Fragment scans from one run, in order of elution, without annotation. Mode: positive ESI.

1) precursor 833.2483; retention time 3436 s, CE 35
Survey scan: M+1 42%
271.0753|6367 272.1800|4163 432.9709|662 434.1323|814 519.1184|5732 520.0933|10000 586.1830|772

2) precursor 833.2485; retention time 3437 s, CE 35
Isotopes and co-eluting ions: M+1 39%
271.0644|6392 433.0784|862 519.1085|10000 585.2272|472

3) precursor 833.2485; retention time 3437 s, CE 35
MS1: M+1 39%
271.0881|6729 272.0537|3560 433.0047|602 434.1032|854 519.0964|6177 520.1199|10000 585.1522|446 586.2632|863

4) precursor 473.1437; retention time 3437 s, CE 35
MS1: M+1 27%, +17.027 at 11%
147.0931|3931 347.0327|3809 356.6849|2195 367.9227|2065 384.1531|2432 399.1607|2313 400.1063|4463 413.3392|2644
444.1962|2661 454.3565|5566 455.4826|10000 456.4195|3325 458.9145|3816 463.7244|3865

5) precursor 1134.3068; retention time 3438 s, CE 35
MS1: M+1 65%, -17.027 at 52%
477.8896|4954 787.3871|3369 1000.6799|3625 1091.3600|5039 1117.4717|10000

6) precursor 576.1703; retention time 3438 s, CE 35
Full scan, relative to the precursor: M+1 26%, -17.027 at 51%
170.1173|829 395.0594|4373 396.2788|3376 397.2952|3535 405.0026|3040 414.1971|2610 474.0596|743 487.3444|1655
496.0088|10000 496.7951|1821 516.3176|778 559.2232|1989 560.3817|2593 561.3528|1390

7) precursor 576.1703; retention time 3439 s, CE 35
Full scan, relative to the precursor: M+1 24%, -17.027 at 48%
394.3141|1349 395.0345|10000 558.6726|919

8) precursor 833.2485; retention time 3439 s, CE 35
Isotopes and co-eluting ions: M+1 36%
271.0861|6255 272.1770|3486 433.0698|740 434.1730|760 519.1315|6616 520.1331|10000 586.2569|777

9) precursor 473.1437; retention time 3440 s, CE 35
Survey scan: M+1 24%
249.0563|947 298.8762|1675 310.8276|1639 341.9352|601 385.6995|2423 408.9380|1489 411.2750|840 415.2896|2065
422.9597|2910 443.0043|1633 445.4640|2998 454.5582|3875 455.3897|10000 463.4413|601

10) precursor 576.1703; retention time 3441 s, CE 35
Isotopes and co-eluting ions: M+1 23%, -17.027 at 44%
358.9208|440 395.0631|10000 557.8366|572 558.6502|655

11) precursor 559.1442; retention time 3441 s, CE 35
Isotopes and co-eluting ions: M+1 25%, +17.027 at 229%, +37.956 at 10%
339.3632|1407 377.0352|1963 395.1711|6626 414.4454|1802 419.3964|1109 449.4280|1587 496.2028|2502 501.5257|1631
503.2837|1261 513.4059|2051 517.2537|1464 540.6457|10000 541.3821|6245 542.2676|2236

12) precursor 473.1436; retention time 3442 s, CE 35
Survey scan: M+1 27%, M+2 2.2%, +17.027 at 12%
147.1550|921 213.2439|1517 271.1729|1236 286.1689|2258 313.3194|1832 338.1224|1210 341.2369|1006 358.1583|1661
375.0030|923 427.3331|1692 429.2212|1622 431.3404|1081 455.1593|10000 463.4919|1094

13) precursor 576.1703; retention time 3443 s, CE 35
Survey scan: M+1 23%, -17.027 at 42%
394.9844|10000 557.2025|429 558.3144|979

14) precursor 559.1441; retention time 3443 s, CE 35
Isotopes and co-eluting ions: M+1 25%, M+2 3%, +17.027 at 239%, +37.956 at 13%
341.0016|1411 352.9633|1407 373.1613|2103 395.2026|8931 396.1042|1781 436.2567|1527 461.1242|1587 477.1718|2847
487.7083|1602 498.5026|2173 513.2139|4351 529.2633|2517 540.4025|6060 541.2614|10000

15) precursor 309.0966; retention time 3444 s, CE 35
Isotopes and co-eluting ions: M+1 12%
147.0097|10000 213.1938|673 291.1882|2363

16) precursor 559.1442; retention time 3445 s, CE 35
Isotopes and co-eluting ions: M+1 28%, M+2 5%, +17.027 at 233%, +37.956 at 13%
255.2724|1526 271.1090|1768 395.2132|5264 425.4317|1149 427.1431|2096 438.1587|2446 469.1800|1470 480.4667|1681
495.4805|2264 513.2560|1820 519.1022|1667 523.2125|1942 540.7037|10000 541.4843|7798

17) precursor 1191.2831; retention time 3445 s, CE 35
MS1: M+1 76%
519.1581|7886 596.9822|1119 739.3542|424 757.1906|420 779.2231|4092 845.0819|1288 880.8888|445 887.8790|553
943.1389|1364 1008.8848|2015 1027.0884|10000

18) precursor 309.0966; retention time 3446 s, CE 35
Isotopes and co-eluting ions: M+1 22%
147.0214|10000 165.0894|479 213.1115|794 291.1054|2362

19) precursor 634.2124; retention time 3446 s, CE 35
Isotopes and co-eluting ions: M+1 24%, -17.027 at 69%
271.1889|1409 291.1709|1642 398.4784|1605 452.7620|8472 462.0356|1487 466.1153|966 530.2625|1021 572.0542|954
590.1262|1180 614.6484|1221 615.3068|2091 616.2359|10000 617.1219|1136 618.0175|991

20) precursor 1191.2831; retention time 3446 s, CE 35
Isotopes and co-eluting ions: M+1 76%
439.2736|1230 519.0617|9121 520.0872|6299 585.3007|1077 598.1072|2373 744.7346|1278 761.4564|2957 780.1297|6523
798.2535|1776 846.1074|2695 944.2041|4260 1027.9167|10000 1028.5239|2230 1148.4922|2246

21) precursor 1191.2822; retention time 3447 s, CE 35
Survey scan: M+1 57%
519.0800|10000 561.2506|821 597.2231|2593 779.1991|4207 827.1370|535 844.7064|432 845.3868|776 881.1024|1030
942.8939|2091 1008.9449|1514 1026.9418|9233

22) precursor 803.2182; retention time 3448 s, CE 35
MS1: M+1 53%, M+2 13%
286.1058|768 287.1304|4316 301.1089|9004 302.1066|5645 303.1656|2058 305.1971|616 325.1903|1370 337.2071|5176
355.0826|3455 469.2385|804 487.1788|1360 517.1504|10000 772.9862|924 785.0248|718

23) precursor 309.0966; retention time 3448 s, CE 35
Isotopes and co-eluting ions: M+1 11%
146.9801|10000 165.0587|470 213.1062|1056 291.1873|1793

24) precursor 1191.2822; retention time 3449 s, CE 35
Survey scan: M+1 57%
519.2529|6909 520.1309|3730 701.2008|1376 760.9485|2164 779.2778|1198 780.1382|2898 822.4381|867 944.1929|1310
1010.3304|1326 1028.0729|10000 1106.4625|848 1173.4718|1179 1174.2017|3093 1176.9338|2115

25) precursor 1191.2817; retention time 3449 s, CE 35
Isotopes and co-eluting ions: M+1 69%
395.0686|590 519.1661|6963 543.1176|638 597.2051|1603 702.9197|654 779.1513|3259 797.1743|681 845.4072|1122
942.9531|2117 990.7268|729 1008.6339|666 1009.3171|859 1027.0068|10000 1172.9617|983

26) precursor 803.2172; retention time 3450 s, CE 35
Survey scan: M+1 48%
286.0280|862 287.1513|3062 301.0617|5181 302.1194|4036 303.1146|1177 305.1999|640 325.1584|1808 337.1369|4094
355.0141|3611 469.1289|759 487.0898|1208 517.1247|10000 773.2270|645 785.3543|601

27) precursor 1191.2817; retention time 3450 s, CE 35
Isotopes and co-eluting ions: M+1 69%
519.1224|4185 520.1787|5654 560.9459|1525 779.0679|5059 780.2203|5034 791.8839|1213 846.2550|1248 944.2087|2896
1009.8235|914 1010.4597|1187 1026.9729|3667 1028.1788|10000 1109.4259|1121 1174.3157|1521

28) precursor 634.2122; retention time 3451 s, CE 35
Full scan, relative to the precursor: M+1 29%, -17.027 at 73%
271.1851|854 308.2914|2142 452.5301|802 453.1937|2267 509.4434|1305 535.0975|880 562.0502|1020 574.3735|1273
589.5979|1046 590.3172|1216 602.0676|709 615.7551|5508 616.4865|10000 617.4709|1046

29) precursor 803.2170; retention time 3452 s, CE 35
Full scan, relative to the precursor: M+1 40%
287.1031|3403 301.1183|3435 302.1383|2250 303.1701|720 305.0286|1395 307.0770|425 325.2020|892 337.1434|3579
354.9570|3972 469.2017|851 486.9717|1752 499.0333|419 517.0615|10000 773.2578|690

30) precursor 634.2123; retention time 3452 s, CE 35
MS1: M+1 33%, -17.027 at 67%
221.9173|1033 359.1834|1073 452.1768|3066 452.9344|6328 509.2585|1235 511.1487|1229 569.9626|1299 570.9982|1392
572.3983|2229 573.4359|1899 589.8522|1494 598.3268|1370 615.2665|5225 616.2569|10000

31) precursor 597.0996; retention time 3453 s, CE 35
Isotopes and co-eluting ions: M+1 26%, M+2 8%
301.0785|540 389.0571|1849 415.1797|468 432.4982|1654 433.2083|8374 509.3670|663 511.0233|1238 515.5492|423
528.6419|794 551.2333|1611 553.0820|10000 561.4558|569 579.1994|3384 579.9905|433

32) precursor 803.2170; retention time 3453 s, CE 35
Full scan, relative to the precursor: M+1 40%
287.1270|3281 288.0545|1917 301.1136|799 302.3078|1042 325.1044|987 337.1519|4517 338.0732|3865 355.0889|2229
356.1438|1055 486.9127|1271 488.0960|1741 517.1060|4319 518.1163|10000 786.3873|1622

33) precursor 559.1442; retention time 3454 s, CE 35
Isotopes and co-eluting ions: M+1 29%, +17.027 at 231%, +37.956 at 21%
249.0766|2245 294.9412|1945 328.9395|1945 375.3414|2174 394.7060|2209 395.8566|5137 504.2698|2421 515.4409|4141
519.1709|2397 527.1673|3984 541.2469|6309 541.9454|10000 542.5889|2328 543.2963|4255

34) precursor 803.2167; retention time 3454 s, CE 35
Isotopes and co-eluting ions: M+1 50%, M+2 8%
287.1266|4062 288.1495|1704 301.1433|1101 325.1679|1348 337.1718|3210 338.2684|4009 354.9052|2205 355.9444|3325
469.1719|1196 487.1765|1909 488.1180|2473 517.1171|7139 518.1705|10000 786.1956|897

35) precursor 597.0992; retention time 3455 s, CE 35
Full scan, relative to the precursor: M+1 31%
388.9604|1550 433.1691|10000 444.4700|516 451.2543|456 473.0267|491 510.8615|1150 525.4810|668 553.1068|6104
578.4117|767 579.2067|2798 581.7015|1029

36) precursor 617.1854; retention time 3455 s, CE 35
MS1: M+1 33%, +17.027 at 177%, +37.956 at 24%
271.0293|554 315.2181|651 329.3289|461 411.0686|427 420.4037|541 452.1874|457 530.3151|630 545.4398|421
555.2910|1119 573.1085|1708 581.3605|965 598.1740|516 599.2910|10000 600.9615|569

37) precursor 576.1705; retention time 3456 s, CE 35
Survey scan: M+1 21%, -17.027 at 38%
165.0970|778 166.1576|519 256.1316|554 324.0092|486 394.3832|706 395.0399|6309 396.0784|10000 478.3953|440
496.0763|792 531.8389|571 541.1747|739 558.5002|3557 559.4225|3054 565.7520|963

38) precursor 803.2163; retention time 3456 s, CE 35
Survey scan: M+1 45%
287.0804|3479 288.1617|2179 325.2215|1826 326.2251|1705 337.1122|4648 338.2283|5405 355.0078|4456 356.1296|3145
470.0186|2158 486.9802|2847 488.1561|2405 517.0751|7842 518.0936|10000 774.0551|2397

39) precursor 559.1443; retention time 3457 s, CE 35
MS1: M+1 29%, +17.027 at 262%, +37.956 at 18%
297.1616|1987 441.8746|3157 485.2978|2231 498.9987|1874 501.2725|3516 514.3010|1832 515.2503|3386 524.0992|2195
524.7468|1819 528.8257|1765 541.2615|10000 542.2993|9258 543.2009|1769 550.8611|2131

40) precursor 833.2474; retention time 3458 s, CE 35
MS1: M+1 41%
271.0304|7314 433.0598|712 519.1089|10000 585.1758|962

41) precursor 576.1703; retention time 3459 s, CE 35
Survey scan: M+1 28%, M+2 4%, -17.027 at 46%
247.1332|534 255.1820|577 328.2335|591 395.1194|6133 396.1426|10000 466.3387|751 495.1657|1310 496.1871|1923
509.6724|676 534.1780|460 555.0273|517 558.5345|1039 559.3776|5718 568.1824|551

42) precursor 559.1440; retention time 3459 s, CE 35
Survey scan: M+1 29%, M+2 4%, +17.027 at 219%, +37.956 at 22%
271.0819|2445 375.9561|3403 397.8769|2041 437.9319|3386 438.8177|3508 441.2379|2510 442.4905|2035 456.1143|3633
464.3621|2581 494.5971|3145 524.4107|3198 527.1231|3047 541.3945|6313 542.2429|10000

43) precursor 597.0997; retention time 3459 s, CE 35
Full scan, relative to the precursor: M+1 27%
389.1285|1952 399.4141|535 433.0140|10000 511.1413|1854 535.6371|505 551.0612|543 553.1891|9834 555.5249|466
561.3409|698 579.0825|2676

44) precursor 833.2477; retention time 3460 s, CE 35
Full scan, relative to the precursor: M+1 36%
271.0406|7266 433.1510|674 519.1097|10000 585.3082|942

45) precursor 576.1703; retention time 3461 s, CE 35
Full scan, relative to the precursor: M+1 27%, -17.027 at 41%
323.0410|548 335.1735|491 346.4232|541 395.0170|9072 396.0992|10000 490.9304|528 494.6615|570 496.3542|2236
517.4869|564 519.2306|911 533.5271|866 558.1201|2532 559.3895|4229 567.9409|892

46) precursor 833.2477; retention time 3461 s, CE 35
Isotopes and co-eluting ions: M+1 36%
271.0810|7188 272.1331|4993 433.0444|807 434.1341|462 519.0784|6704 520.1038|10000 585.1668|738 586.1086|1035

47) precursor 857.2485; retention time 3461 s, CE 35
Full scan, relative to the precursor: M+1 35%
271.1052|10000 313.2202|407 321.1488|632 367.1488|410 519.1122|5664 569.2359|562 573.2346|850 591.2414|1847
609.1357|559 771.1447|519 803.1320|623 813.1281|756 821.1805|1351 839.1547|9731

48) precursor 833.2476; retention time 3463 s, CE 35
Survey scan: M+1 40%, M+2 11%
271.0336|6914 433.0143|867 519.1036|10000 585.2033|971

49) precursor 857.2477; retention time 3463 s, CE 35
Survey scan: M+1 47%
271.0856|8335 313.1187|460 321.1422|515 501.1776|454 519.1115|4822 573.2078|635 591.0968|1121 609.2707|573
770.8865|423 803.2344|605 813.1923|867 821.2933|901 839.0747|10000

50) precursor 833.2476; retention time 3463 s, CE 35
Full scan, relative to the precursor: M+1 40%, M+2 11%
271.0565|7129 272.0341|4229 433.1637|708 434.1519|674 519.1117|6411 520.0853|10000 585.2995|651 586.1979|1274
816.0137|553

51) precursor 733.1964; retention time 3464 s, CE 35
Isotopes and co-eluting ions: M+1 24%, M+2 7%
271.1556|10000 519.0897|3545 647.0715|712

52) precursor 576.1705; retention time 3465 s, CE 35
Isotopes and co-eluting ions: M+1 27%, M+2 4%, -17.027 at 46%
394.4697|1772 395.0798|10000 557.4085|723 558.3568|1440

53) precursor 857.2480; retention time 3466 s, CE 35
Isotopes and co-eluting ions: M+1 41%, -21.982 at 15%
271.0923|9438 313.1466|419 321.1598|620 433.0850|438 519.0486|6240 573.2062|1068 591.1948|1998 609.1391|879
771.1859|506 803.2181|648 813.1123|926 821.0826|1511 839.0799|10000

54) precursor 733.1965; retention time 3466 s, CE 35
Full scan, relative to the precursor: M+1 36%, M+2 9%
271.0164|10000 519.1778|3792 647.1088|865

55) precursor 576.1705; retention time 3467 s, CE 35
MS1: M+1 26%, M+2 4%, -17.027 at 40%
394.4393|1559 395.0922|10000 557.3883|461 558.3610|1665

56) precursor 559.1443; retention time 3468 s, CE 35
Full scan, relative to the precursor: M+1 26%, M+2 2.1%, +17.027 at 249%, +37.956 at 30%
273.1895|1299 279.3144|1625 311.2299|2456 355.6512|1649 359.1552|1517 395.2911|1584 427.6988|1581 480.2844|2084
487.3045|1360 512.8506|3005 523.1542|1304 526.3799|2356 540.2767|3972 541.2101|10000

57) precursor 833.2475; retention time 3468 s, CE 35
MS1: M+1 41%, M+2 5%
271.0192|9854 272.1443|476 433.0566|1057 519.1384|10000 520.0599|860 521.1375|761 587.3492|945

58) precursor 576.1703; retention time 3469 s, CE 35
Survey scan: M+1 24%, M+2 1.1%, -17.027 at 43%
395.0368|10000 557.1610|461 558.4229|1880

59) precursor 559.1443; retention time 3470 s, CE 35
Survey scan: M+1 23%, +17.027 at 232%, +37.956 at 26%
271.1896|898 313.2155|1992 394.2675|928 394.9537|3965 477.7484|1971 487.0103|911 509.7693|1498 515.2834|2681
517.0056|927 523.3221|1161 531.0842|936 540.9557|10000 541.6020|1692 549.5098|1187

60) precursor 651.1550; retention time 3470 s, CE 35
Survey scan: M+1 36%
271.0668|10000 433.0591|577 519.1074|6011 521.1207|752 565.0901|545

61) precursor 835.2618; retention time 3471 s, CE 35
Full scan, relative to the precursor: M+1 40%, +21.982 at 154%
271.0460|8511 272.1566|443 433.1326|830 519.1039|10000 520.1057|693 521.1172|507 587.3903|565

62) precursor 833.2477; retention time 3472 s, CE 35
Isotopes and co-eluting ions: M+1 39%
271.0362|10000 272.1559|454 433.0120|956 519.0829|9849 520.1349|617 521.1882|475 587.3044|807

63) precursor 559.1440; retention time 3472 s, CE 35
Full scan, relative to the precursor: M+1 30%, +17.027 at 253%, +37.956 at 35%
264.9929|1080 326.9905|2571 362.2189|1677 395.1208|1660 410.6749|1368 418.9172|1238 451.2129|1576 496.2198|1455
515.9848|1592 527.5460|1547 528.7011|1417 540.4070|9536 541.2346|10000 550.8640|1461

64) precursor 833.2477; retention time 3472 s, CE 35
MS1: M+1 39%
271.0504|9458 272.1432|5796 314.1681|417 433.0804|511 434.1138|473 519.0821|8184 520.1470|10000 585.3982|945
586.2004|1816 748.1863|675 816.2162|684

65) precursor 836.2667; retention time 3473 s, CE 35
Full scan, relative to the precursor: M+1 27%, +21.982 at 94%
271.0508|9395 272.1757|5571 433.0363|545 434.1299|1245 519.0766|6680 520.1200|10000 588.2919|1063 818.1042|637

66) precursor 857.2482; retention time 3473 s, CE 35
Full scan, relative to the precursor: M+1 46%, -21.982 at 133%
271.0835|8945 272.1313|5366 433.0770|516 519.0840|5010 520.0706|7954 574.2144|673 591.1880|845 592.2054|2303
609.7037|712 772.3499|1036 804.4086|666 813.9563|919 822.0802|1941 840.1731|10000

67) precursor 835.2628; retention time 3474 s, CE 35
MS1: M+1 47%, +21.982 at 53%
271.0518|9048 272.1278|4565 433.0529|494 434.0413|938 519.1937|7437 520.1255|10000 587.2463|405 588.3024|1022
750.0635|448

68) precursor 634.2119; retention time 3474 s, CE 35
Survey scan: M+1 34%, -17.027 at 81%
271.2037|1796 399.2888|961 452.4463|2184 453.1532|2197 505.2795|1171 552.1851|939 562.2651|903 573.3567|925
590.3970|6099 602.3943|2059 606.1675|1127 615.4936|2788 616.3625|10000 617.2642|1599

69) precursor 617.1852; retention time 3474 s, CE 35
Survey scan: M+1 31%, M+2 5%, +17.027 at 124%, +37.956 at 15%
285.2650|549 305.1147|533 315.1197|804 406.3185|404 420.2224|403 437.1627|472 454.8322|779 462.1697|939
555.3136|1157 556.3466|491 571.4506|503 573.2789|2827 580.8968|441 599.2487|10000

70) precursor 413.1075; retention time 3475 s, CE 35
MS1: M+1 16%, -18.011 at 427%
301.1528|1486 309.0167|682 314.9728|555 325.3405|971 339.2264|809 355.1815|1306 359.7187|583 367.0464|1155
369.2099|1333 371.2801|1968 372.3497|1039 377.3939|1429 394.3683|3384 395.2964|10000

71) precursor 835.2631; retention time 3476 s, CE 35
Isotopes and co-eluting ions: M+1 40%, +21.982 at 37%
271.0519|9946 272.0922|5591 433.0922|723 434.0758|762 519.0629|6294 520.1005|10000 587.6976|736

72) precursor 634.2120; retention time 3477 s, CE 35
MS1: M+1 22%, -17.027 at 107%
306.0616|834 318.1470|895 419.1896|867 434.7374|833 452.0398|3057 453.0503|3901 467.0200|1064 558.8644|916
572.1719|1182 589.9155|2319 598.5385|2522 602.3244|1133 615.1324|1078 616.2656|10000

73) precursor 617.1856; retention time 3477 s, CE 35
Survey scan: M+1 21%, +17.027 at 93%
405.1534|664 452.2089|1169 454.4957|786 455.1579|679 535.9345|812 551.2634|613 555.3641|706 561.2977|884
572.6192|611 573.3693|2673 581.1435|620 585.1547|631 589.6192|1166 599.2141|10000

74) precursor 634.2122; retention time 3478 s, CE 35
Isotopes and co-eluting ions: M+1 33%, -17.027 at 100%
291.0968|1085 296.7343|1421 367.1920|1360 411.3201|870 421.4904|954 453.0329|3049 550.3953|1006 551.8881|989
570.4622|1295 590.3437|1558 598.2759|1176 602.3115|922 615.3148|941 616.3111|10000

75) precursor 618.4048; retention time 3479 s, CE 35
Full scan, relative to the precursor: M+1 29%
177.1435|574 190.9469|629 264.8508|1013 309.0606|723 411.1401|690 435.2197|911 526.7119|1359 556.4954|824
557.8738|745 572.7786|863 574.4818|1763 582.2036|1177 600.2138|10000 601.1747|1510

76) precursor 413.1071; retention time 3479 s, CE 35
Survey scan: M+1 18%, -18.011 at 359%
298.0649|2288 301.1639|1388 327.2783|1184 339.1793|1636 355.2827|2664 358.7794|1088 366.8348|1648 370.2917|2097
371.4335|3660 383.9013|1554 385.3116|2208 395.3569|10000 398.2257|1882 403.8792|1674

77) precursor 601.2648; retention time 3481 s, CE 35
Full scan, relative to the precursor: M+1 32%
448.2173|608 449.2169|1074 512.3290|443 540.2870|2008 541.3162|790 556.2641|664 558.3939|416 566.2833|2332
567.2510|1004 584.1379|10000

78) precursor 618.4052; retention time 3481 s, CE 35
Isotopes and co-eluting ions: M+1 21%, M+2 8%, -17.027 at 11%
177.2122|1377 190.9189|1517 309.1423|1464 363.1671|1371 433.7755|1147 494.8151|1653 547.3699|1266 551.7609|1265
574.4953|1613 582.1534|1665 583.6899|1388 600.2395|10000 601.0607|9146 609.0841|2361

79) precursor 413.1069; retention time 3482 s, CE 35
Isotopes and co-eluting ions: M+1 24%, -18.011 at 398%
271.2033|1262 298.1410|876 301.1308|879 325.2177|1008 336.6646|1080 339.2168|1238 339.8276|860 355.2950|2292
368.2478|1010 376.6986|2047 377.3402|820 395.2743|10000 396.7357|830 403.4699|1537

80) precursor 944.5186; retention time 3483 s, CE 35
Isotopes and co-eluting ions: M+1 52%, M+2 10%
271.2358|3547 306.2974|4004 321.3479|1603 409.4700|1863 519.3130|6089 520.1452|10000 678.6633|1959 695.3800|3984
696.3694|3892 805.2484|1091 835.2155|1855 855.7952|1481 926.4202|4163 933.6990|7363

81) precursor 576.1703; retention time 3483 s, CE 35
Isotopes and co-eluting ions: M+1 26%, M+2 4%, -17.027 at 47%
241.1355|629 255.1469|659 358.1078|844 391.3532|562 394.9686|6787 396.1599|10000 398.0734|787 407.2536|615
437.3058|718 440.0955|718 495.9044|790 533.1921|1017 559.1591|5371 559.7823|1646

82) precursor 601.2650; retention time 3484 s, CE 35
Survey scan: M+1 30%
449.2410|1265 540.3456|1851 541.3170|652 556.3439|420 566.2726|2045 567.3237|1040 584.2087|10000

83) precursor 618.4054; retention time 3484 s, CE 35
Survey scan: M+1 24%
216.8401|801 219.0726|1061 261.1620|1079 353.0129|1296 404.3196|1077 422.9015|1041 452.6943|999 523.7823|837
556.2552|1055 572.2695|1957 584.6646|1400 586.3210|1147 600.2571|10000 601.2255|3157

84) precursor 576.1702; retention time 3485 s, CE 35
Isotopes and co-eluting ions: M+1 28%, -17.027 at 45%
264.8945|898 277.3092|724 299.2878|1030 359.0569|1968 395.0248|10000 396.1669|9922 474.5778|843 504.5244|881
516.3601|829 518.8658|961 558.0222|1855 558.7692|5811 559.7910|3923 567.9263|1390

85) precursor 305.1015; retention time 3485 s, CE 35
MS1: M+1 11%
203.0184|10000

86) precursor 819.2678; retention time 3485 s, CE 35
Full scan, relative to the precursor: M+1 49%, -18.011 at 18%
271.1282|1805 519.1476|2084 801.2201|10000

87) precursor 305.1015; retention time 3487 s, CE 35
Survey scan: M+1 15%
202.9859|10000

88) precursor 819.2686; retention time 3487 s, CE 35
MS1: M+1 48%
271.0648|1536 519.1385|1201 801.1888|10000

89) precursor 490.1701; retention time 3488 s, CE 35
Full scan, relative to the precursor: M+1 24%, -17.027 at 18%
227.1426|981 234.1819|1497 267.2133|1603 272.1932|2003 295.8769|1575 429.3831|1488 433.1273|2097 443.4623|1166
454.3642|1246 458.3956|1277 472.3712|1346 473.0837|10000 474.1509|2568 480.7705|1764

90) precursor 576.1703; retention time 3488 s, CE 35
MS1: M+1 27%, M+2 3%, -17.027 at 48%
233.1849|515 256.1719|548 259.8426|1024 266.9223|734 345.4218|551 394.1738|719 395.0682|4836 396.1375|10000
435.3356|562 517.2153|764 533.2015|867 558.7250|2004 559.4145|2959 567.6520|1632

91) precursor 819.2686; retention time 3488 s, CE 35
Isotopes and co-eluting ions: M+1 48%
271.0890|974 272.1385|519 518.9264|1560 520.0184|1476 536.2533|451 554.3408|622 572.0383|451 788.2524|993
802.1453|10000

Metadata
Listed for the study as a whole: Petroselinum crispum, blank sample
Acquired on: LTQ-FT (Thermo Fisher Scientific)
Run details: treatment: greenhouse grown, 34S labeled; tissue: shoot; cultivar: Paramount
Data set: LC-MS analysis of parsley
